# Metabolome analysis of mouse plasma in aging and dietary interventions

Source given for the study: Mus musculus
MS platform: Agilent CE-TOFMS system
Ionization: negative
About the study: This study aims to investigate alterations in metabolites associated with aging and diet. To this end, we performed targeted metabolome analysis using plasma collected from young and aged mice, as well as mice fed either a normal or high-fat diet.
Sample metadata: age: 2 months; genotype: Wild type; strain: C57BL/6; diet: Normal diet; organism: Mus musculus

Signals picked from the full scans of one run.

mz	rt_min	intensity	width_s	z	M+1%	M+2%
92.162	3.88	5.2e3	9	-	-	-
77.997	3.89	3.9e3	92	-	-	-
61.400	3.89	1.9e3	7	-	-	-
92.319	3.90	2.9e3	6	-	-	-
61.090	3.92	3.5e3	15	-	-	-
60.827	3.92	2.8e3	11	-	-	-
61.299	3.92	2.1e3	7	-	-	-
120.984	3.94	2.7e3	10	-	-	-
92.358	3.94	2.4e3	6	-	-	-
118.692	3.94	1.8e3	5	-	-	-
118.762	3.94	1.8e3	6	-	-	-
121.650	3.94	1.7e3	5	-	-	-
118.261	3.95	2.1e3	7	-	-	-
123.993	3.95	2.0e3	9	-	-	-
118.369	3.95	2.0e3	5	-	-	-
118.597	3.95	1.9e3	6	-	-	-
58.941	3.96	4.6e3	4	-	-	-
121.253	3.96	2.3e3	3	-	-	-
121.637	3.96	1.7e3	5	-	-	-
121.291	3.97	2.2e3	5	-	-	-
118.438	3.97	2.1e3	7	-	-	-
77.024	3.97	2.0e3	10	-	-	-
89.024	3.97	1.5e3	13	-	-	-
58.937	3.98	4.5e3	6	-	-	-
60.998	3.99	1.8e4	7	-	-	-
120.243	4.00	6.0e3	7	-	-	-
60.609	4.00	3.7e3	11	-	-	-
75.980	4.00	2.0e3	91	-	-	-
60.709	4.03	3.1e3	6	-	-	-
96.974	4.05	1.7e3	30	-	-	-
58.941	4.06	4.6e3	6	-	-	-
60.496	4.06	4.1e3	5	-	-	-
120.715	4.06	3.2e3	7	-	-	-
58.557	4.06	3.0e3	6	-	-	-
60.207	4.07	6.2e3	10	-	-	-
120.447	4.07	4.5e3	10	-	-	-
123.989	4.07	2.3e3	35	-	-	-
59.979	4.08	1.3e4	5	-	-	-
59.770	4.08	1.1e4	4	-	-	-
120.690	4.08	3.2e3	9	-	-	-
